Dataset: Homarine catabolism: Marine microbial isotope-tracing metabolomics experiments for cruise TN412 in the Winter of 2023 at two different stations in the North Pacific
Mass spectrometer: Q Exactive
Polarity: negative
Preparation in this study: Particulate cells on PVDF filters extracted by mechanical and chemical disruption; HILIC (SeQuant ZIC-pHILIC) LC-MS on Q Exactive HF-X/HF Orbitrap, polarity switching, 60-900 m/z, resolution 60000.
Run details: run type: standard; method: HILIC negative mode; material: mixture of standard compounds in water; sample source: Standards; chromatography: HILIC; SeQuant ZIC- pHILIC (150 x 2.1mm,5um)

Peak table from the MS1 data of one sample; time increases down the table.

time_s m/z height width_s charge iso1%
689 194.905 9.2e4 70 - -
689 337.906 4.2e4 13 - -
690 172.957 3.0e5 97 - -
690 218.067 2.0e5 13 - -
690 310.090 5.3e4 16 - -
690 99.008 4.6e4 25 - -
691 143.555 1.3e5 13 - -
691 104.024 7.7e4 13 - -
691 139.050 5.6e4 40 - -
691 92.032 4.8e4 36 - -
691 94.004 4.0e4 6 - -
692 240.049 1.5e5 12 - -
692 61.036 7.5e4 23 - -
694 124.051 1.7e5 6 - -
694 165.019 1.0e5 42 - -
695 197.022 1.3e5 13 - -
695 95.975 8.3e4 72 - -
695 235.121 4.0e4 10 - -
696 95.979 2.0e5 116 - -
697 318.096 4.3e5 12 1 13
697 130.061 3.4e5 11 - -
697 152.043 5.5e4 5 - -
697 152.995 4.5e4 7 - -
698 256.096 1.4e5 12 - -
698 78.958 8.3e4 15 - -
698 61.004 6.2e4 14 - -
698 192.988 5.5e4 14 - -
699 211.912 6.5e4 19 - -
699 212.236 5.9e4 20 - -
700 213.074 1.6e5 8 - -
700 237.002 4.3e4 5 - -
701 143.070 8.6e4 18 - -
701 142.962 4.2e4 32 - -
702 174.067 6.9e4 20 - -
702 158.071 5.5e4 7 - -
702 243.100 4.9e4 6 - -
703 146.024 4.5e4 15 - -
704 228.932 5.9e4 28 - -
705 146.064 6.3e4 10 - -
705 144.975 4.5e4 31 - -
706 131.045 2.0e5 5 - -
706 162.959 1.3e5 14 - -
706 146.071 1.2e5 10 - -
707 92.024 4.6e5 45 - -
707 123.055 2.7e5 29 - -
707 167.043 7.4e4 16 - -
707 87.019 5.0e4 9 - -
707 84.044 4.5e4 11 - -
708 127.050 1.1e5 19 - -
708 128.034 6.3e4 12 - -
708 84.027 5.6e4 14 - -
708 137.046 5.0e4 15 - -
708 112.039 4.7e4 40 - -
708 149.054 4.0e4 9 - -
708 171.138 3.9e4 6 - -
709 93.033 4.6e5 11 - -
709 137.023 1.5e5 13 - -
709 61.005 4.7e4 9 - -
710 155.034 7.5e4 12 - -
710 111.044 9.3e4 13 - -
710 200.094 6.2e4 12 - -
710 95.060 4.7e4 14 - -
710 212.134 4.1e4 18 - -
711 188.094 4.7e4 14 - -
711 148.112 4.4e4 52 - -
711 94.037 4.4e4 12 - -
711 146.024 4.1e4 18 - -
712 203.093 5.5e4 53 - -
712 142.040 5.2e4 30 - -
712 151.062 4.3e4 29 - -
712 191.057 4.3e4 21 - -
712 214.933 4.1e4 24 - -
713 114.019 7.7e4 24 - -
713 99.044 4.3e4 26 - -
713 157.011 4.1e4 12 - -
713 256.236 4.0e4 10 - -
714 105.045 4.1e5 36 - -
714 121.051 3.3e5 4 - -
714 107.043 2.6e5 35 - -
714 135.030 6.8e4 13 - -
714 92.032 6.3e4 46 - -
714 169.051 5.0e4 9 - -
714 94.040 4.4e4 16 - -
715 121.028 1.2e5 185 - -
715 113.035 1.1e5 18 - -
715 191.093 4.7e4 59 - -
715 188.057 4.4e4 14 - -
715 122.071 4.2e4 9 - -
715 151.050 4.1e4 6 - -
715 181.958 4.0e4 10 - -
716 131.045 4.0e5 15 - -
717 108.039 5.7e4 56 - -
718 141.055 7.0e4 15 - -
719 198.078 1.0e5 17 - -
719 97.065 9.2e4 16 - -
719 174.078 4.9e4 43 - -
719 200.057 4.0e4 22 - -
720 312.902 4.2e4 16 - -
722 185.045 1.0e5 13 - -
724 151.050 4.8e4 9 - -
